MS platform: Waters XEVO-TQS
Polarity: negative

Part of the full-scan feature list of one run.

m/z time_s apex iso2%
307.086 281 2.6e6 -
295.753 281 2.5e6 -
126.125 281 2.1e6 -
234.538 281 2.1e6 -
298.122 281 2.0e6 -
305.037 281 1.9e6 -
262.777 283 5.0e6 -
262.713 283 4.6e6 -
263.289 283 4.5e6 -
262.969 283 4.1e6 -
172.552 283 4.1e6 -
172.488 283 3.5e6 -
314.002 283 3.0e6 -
234.859 283 2.8e6 -
207.644 283 2.1e6 -
262.649 285 4.7e6 -
262.905 285 4.3e6 -
262.841 285 3.3e6 -
213.599 285 2.7e6 -
197.334 285 2.6e6 -
313.938 285 2.5e6 -
206.299 285 2.5e6 -
263.353 285 2.4e6 -
126.189 285 2.2e6 -
195.221 288 3.6e6 -
196.566 288 3.2e6 -
170.119 288 3.2e6 -
314.706 288 2.0e6 -
135.282 288 1.9e6 -
114.982 288 1.9e6 -
293.064 290 2.0e7 -
293.256 290 1.9e7 -
292.872 290 1.7e7 -
292.744 290 1.5e7 -
292.680 290 1.2e7 -
293.640 290 8.4e6 -
205.915 290 7.6e6 -
294.408 290 7.5e6 -
294.472 290 6.8e6 -
206.043 290 6.3e6 -
